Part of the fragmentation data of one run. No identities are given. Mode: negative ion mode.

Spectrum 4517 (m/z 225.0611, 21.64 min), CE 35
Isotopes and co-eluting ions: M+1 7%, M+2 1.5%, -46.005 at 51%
178.9812(100) | 207.1242(7)

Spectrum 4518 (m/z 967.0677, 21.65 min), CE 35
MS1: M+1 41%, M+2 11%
948.7686(100) | 934.8135(17) | 904.9846(15) | 881.9690(10) | 917.0311(9) | 651.0130(8) | 861.3383(7) | 930.3893(7)
936.2845(6) | 940.0218(6)

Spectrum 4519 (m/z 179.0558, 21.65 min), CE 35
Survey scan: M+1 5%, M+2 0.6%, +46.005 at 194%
161.0638(100) | 88.9208(51) | 143.0993(49) | 118.9700(23) | 113.0458(12) | 131.0018(11) | 87.0450(10) | 149.0460(7)
135.0310(6) | 116.8681(6)

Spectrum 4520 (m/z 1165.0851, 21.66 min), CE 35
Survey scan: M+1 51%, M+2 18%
1146.7791(100) | 1091.2107(98) | 1132.5575(88) | 950.7786(87) | 1138.1136(85) | 779.0849(85) | 1121.2710(76) | 1007.0997(61)
815.2246(56) | 657.2189(53)

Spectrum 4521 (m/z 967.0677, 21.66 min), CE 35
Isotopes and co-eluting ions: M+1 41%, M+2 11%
949.8332(100) | 945.5703(18) | 888.3450(11) | 795.0539(8) | 816.1603(7) | 937.0439(7) | 666.6280(7) | 664.2640(7)
927.9420(7) | 737.6303(6)

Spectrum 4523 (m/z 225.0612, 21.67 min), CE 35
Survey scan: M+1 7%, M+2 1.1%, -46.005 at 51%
179.0477(100) | 207.0862(8) | 165.1601(2)

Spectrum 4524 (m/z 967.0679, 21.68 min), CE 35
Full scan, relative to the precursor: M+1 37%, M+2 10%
948.8052(100) | 935.0461(29) | 948.1431(20) | 752.9003(17) | 462.0341(14) | 904.8621(12) | 878.4197(12) | 946.7004(12)
600.9722(9) | 482.8325(9)

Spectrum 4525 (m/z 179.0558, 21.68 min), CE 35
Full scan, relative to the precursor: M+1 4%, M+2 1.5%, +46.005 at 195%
160.9696(100) | 143.0558(47) | 88.9035(43) | 118.9897(32) | 130.9949(10) | 113.0016(9) | 149.0305(8) | 87.0894(7)
71.0546(6) | 101.0801(5)

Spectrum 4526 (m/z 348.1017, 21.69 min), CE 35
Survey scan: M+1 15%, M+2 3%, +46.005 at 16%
207.0642(100) | 304.0938(83)

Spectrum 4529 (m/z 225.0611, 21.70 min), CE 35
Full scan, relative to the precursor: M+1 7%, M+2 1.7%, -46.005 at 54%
178.9783(100) | 207.0624(8) | 181.2066(4) | 165.1304(3)

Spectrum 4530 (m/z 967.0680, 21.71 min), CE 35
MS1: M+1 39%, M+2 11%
948.7258(100) | 934.7516(20) | 873.0365(12) | 937.6034(7) | 935.3740(7) | 905.2591(6) | 736.9097(6) | 879.0196(5)
787.0403(5) | 601.0036(5)

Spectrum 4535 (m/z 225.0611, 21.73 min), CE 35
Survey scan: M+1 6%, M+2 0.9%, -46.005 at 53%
179.0048(100) | 207.1011(8) | 181.1223(5) | 165.0980(4)

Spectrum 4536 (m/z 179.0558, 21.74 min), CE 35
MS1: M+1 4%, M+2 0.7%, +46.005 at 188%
161.0239(100) | 143.0565(47) | 88.9362(40) | 118.9982(29) | 113.0141(16) | 131.0014(13) | 134.9651(6) | 101.0904(6)
149.0644(6) | 117.0182(5)

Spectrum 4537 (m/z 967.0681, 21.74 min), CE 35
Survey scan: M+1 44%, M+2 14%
948.8369(100) | 934.7375(59) | 301.1165(49) | 904.8287(43) | 302.0967(27) | 588.8873(16) | 886.8990(15) | 632.9540(15)
615.0501(14) | 303.0412(11)

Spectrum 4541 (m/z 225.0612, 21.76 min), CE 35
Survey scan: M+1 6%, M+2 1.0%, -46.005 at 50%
178.9588(100) | 207.0965(8) | 181.1544(5) | 165.0832(4)

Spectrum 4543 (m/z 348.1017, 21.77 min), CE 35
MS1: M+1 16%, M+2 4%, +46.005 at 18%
207.0783(100) | 304.0376(81)

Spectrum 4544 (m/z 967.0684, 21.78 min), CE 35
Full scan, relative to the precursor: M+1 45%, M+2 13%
948.7280(100) | 934.8268(30) | 301.0256(20) | 904.9883(19) | 302.9068(13) | 891.0356(12) | 302.1710(10) | 893.0018(9)
815.2828(8) | 604.7871(7)

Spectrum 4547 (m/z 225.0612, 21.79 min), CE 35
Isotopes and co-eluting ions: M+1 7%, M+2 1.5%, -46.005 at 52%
179.0580(100) | 207.1171(7) | 181.1455(5) | 165.1607(3)

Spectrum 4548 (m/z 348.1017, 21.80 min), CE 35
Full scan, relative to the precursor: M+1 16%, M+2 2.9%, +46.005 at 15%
207.0679(100) | 304.0673(87)

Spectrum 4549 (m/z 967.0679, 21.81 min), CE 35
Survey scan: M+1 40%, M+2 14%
948.8621(100) | 301.1006(40) | 590.0718(30) | 904.9773(27) | 815.0162(14) | 934.9514(11) | 591.0587(10) | 922.9851(10)
907.2252(10) | 945.0637(9)

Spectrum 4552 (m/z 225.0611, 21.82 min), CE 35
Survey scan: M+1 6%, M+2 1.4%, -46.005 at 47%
179.0504(100) | 206.9904(7) | 181.1572(3)

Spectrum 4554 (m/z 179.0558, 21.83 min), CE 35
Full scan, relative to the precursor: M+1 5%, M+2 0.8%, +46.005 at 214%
161.0752(100) | 143.0832(46) | 88.9420(30) | 118.9481(22) | 87.1022(13) | 131.0498(12) | 148.9316(8) | 71.0559(7)
159.0589(7) | 113.0540(6)

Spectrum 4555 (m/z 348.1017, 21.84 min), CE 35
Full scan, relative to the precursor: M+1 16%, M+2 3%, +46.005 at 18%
207.1218(100) | 304.0787(90)

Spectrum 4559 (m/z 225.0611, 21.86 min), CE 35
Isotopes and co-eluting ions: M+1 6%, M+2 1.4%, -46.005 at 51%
178.9650(100) | 207.0334(7) | 181.1697(3)

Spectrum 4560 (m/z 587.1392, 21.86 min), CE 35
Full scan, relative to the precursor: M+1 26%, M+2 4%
289.0828(100) | 435.0777(41) | 449.0937(20) | 315.1517(11) | 245.1044(7) | 297.0989(6) | 461.0742(6) | 271.1660(4)
441.0203(3) | 543.1356(2)

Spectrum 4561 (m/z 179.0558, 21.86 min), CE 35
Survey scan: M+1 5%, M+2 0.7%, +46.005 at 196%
161.0288(100) | 143.0939(51) | 89.0076(46) | 118.9966(28) | 130.9357(11) | 113.0724(8) | 148.9679(7) | 100.9614(7)
87.0645(6) | 135.0238(6)

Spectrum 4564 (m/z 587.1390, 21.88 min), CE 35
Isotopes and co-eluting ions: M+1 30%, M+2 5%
289.1105(100) | 435.0516(36) | 449.1061(20) | 315.1467(10) | 297.1422(8) | 245.1599(8) | 461.1306(4) | 271.0542(3)
441.0139(3) | 203.0485(3)

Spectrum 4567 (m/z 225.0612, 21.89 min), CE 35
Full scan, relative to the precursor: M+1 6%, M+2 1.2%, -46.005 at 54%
178.9745(100) | 207.1259(8) | 181.1106(3) | 165.1366(2)

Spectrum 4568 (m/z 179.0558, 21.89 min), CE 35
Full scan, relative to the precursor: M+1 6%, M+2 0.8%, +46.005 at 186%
161.0387(100) | 89.0188(45) | 142.9530(44) | 118.9477(29) | 130.9787(14) | 87.0777(10) | 112.9837(8) | 159.1187(8)
71.0446(8) | 149.1050(7)

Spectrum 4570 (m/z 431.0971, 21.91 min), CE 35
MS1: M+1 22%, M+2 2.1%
311.0628(100) | 341.0472(7)

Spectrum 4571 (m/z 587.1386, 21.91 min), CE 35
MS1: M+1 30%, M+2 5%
289.0718(100) | 435.0998(36) | 449.1326(18) | 315.0946(9) | 245.2213(8) | 297.0579(6) | 461.1536(4) | 271.0883(4)
543.0959(3) | 203.2474(2)

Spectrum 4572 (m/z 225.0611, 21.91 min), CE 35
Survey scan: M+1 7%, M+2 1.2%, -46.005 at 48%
178.9325(100) | 207.1269(6) | 181.1982(3) | 165.1085(2)

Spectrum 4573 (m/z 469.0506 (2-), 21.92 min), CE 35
393.1638(100) | 768.9721(82) | 169.0797(28) | 770.0556(27) | 317.2228(14) | 617.0737(12) | 384.2047(7) | 598.8799(3)
618.0406(2)

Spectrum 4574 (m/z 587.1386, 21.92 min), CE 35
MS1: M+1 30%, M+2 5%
289.1480(100) | 290.1066(67) | 436.0962(41) | 435.0826(32) | 450.2031(19) | 449.1322(10) | 315.0316(10) | 297.0422(8)
245.1111(7) | 316.1017(7)

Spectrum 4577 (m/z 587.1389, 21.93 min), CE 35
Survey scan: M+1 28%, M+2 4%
289.0560(100) | 435.0759(37) | 449.1176(20) | 315.1968(11) | 245.1151(8) | 297.1389(6) | 461.0551(4) | 271.1575(4)
543.0474(3) | 441.0771(3)

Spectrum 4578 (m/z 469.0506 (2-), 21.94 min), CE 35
393.1868(100) | 768.9134(81) | 169.0120(27) | 770.0372(23) | 616.9954(11) | 317.2339(10) | 384.0993(6) | 618.0262(3)

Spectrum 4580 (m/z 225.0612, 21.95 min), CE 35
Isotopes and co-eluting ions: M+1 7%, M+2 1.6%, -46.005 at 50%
179.0081(100) | 207.0707(6) | 181.1528(3) | 165.1605(2)

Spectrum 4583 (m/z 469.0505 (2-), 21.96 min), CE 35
393.1826(100) | 768.9232(85) | 169.0177(29) | 770.0402(25) | 617.0109(12) | 317.0685(8) | 384.1046(6) | 618.0494(3)
598.8797(2) | 170.1158(2)

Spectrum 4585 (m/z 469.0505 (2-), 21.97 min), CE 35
393.1979(100) | 768.9296(76) | 169.0447(27) | 770.0211(24) | 617.0643(11) | 317.2435(9) | 384.2307(7) | 771.0451(4)
394.2044(3) | 618.0917(3)

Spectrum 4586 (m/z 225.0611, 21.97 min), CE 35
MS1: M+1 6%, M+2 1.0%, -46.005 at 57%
179.0087(100) | 207.0965(6) | 165.0948(2)

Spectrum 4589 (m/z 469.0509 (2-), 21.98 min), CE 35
393.2069(100) | 768.9107(82) | 169.0230(29) | 769.9297(24) | 616.9965(12) | 317.1852(10) | 384.0267(6) | 618.1129(3)
598.9537(2)

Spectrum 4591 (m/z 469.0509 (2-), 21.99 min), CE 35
393.2117(100) | 768.9971(83) | 169.0116(29) | 769.9728(28) | 617.0838(10) | 317.2175(7) | 384.2336(6) | 771.0358(6)
617.9872(3) | 394.1149(3)

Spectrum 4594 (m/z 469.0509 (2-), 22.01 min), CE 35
393.2567(100) | 768.9470(77) | 169.0205(28) | 769.9545(23) | 617.0130(10) | 317.0645(7) | 384.2185(7) | 618.1198(3)
598.9955(2)

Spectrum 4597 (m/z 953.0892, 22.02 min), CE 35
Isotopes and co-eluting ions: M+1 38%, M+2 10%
934.7969(100) | 916.8745(11) | 908.8759(4)

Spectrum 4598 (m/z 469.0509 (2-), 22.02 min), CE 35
393.2224(100) | 768.9830(82) | 168.9859(29) | 770.0037(24) | 617.0444(10) | 317.0362(8) | 384.1620(7) | 770.9207(5)
394.0972(3) | 618.1243(3)

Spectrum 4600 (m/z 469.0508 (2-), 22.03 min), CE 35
393.1560(100) | 768.9099(80) | 169.0372(29) | 770.0274(23) | 617.0049(10) | 317.2530(7) | 384.1941(5) | 618.1309(3)
454.3899(3) | 459.5883(2)

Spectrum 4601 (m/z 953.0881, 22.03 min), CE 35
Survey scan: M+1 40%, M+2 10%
934.7455(100) | 916.8315(11) | 909.0074(3)

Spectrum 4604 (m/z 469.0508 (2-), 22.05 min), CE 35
393.0762(100) | 768.9371(96) | 393.7639(38) | 169.0469(34) | 769.9952(30) | 616.9817(14) | 317.1544(12) | 771.0683(8)
384.0676(7) | 618.0294(5)

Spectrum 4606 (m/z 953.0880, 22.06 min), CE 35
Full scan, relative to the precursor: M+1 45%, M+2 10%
934.7851(100) | 916.8555(12) | 909.0941(3)

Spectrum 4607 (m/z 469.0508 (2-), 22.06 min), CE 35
393.1560(100) | 768.9440(79) | 169.1008(28) | 769.9821(24) | 617.0046(12) | 317.2506(9) | 459.3849(7) | 384.1245(6)
618.0589(3) | 454.3187(3)

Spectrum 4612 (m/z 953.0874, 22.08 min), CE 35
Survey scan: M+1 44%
934.8373(100) | 916.8727(12) | 909.0250(4)

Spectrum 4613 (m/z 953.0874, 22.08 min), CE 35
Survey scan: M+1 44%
935.8030(100) | 917.7998(12) | 909.9809(3)

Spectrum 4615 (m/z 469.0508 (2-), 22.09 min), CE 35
393.0208(100) | 768.9188(90) | 168.9928(34) | 770.0125(28) | 393.7233(22) | 459.5002(15) | 617.0292(13) | 317.1799(8)
384.0528(7) | 454.4323(6)

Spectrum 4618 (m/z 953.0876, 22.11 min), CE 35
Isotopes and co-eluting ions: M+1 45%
934.7523(100) | 916.9127(14) | 908.9450(3)

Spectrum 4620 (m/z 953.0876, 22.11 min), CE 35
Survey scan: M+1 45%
935.8269(100) | 935.1456(20) | 917.9468(14) | 917.2243(4) | 910.0228(3)

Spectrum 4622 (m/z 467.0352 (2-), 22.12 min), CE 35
458.0569(100) | 453.0030(27) | 445.0551(4) | 431.0820(4)

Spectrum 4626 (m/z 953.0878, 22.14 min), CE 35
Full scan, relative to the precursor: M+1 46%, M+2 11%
935.8218(100) | 935.1238(21) | 918.0480(13) | 917.4018(6) | 909.8500(4)

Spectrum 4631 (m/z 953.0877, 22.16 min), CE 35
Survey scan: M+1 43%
934.7807(100) | 917.0222(14) | 908.9140(3)

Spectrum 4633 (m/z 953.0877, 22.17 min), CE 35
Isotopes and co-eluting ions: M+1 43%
935.9114(100) | 935.2346(46) | 917.8011(20) | 910.0123(3)

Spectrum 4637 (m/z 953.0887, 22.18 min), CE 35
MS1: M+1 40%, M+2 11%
934.8271(100) | 916.8742(15) | 908.9175(2)

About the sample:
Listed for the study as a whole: Jatropha curcas, blank sample
Mass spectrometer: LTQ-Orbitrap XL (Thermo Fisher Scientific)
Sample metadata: organism: Jatropha curcas; isolate: KDRI2022_SE15_JC0002; dev stage: stage 2
Title: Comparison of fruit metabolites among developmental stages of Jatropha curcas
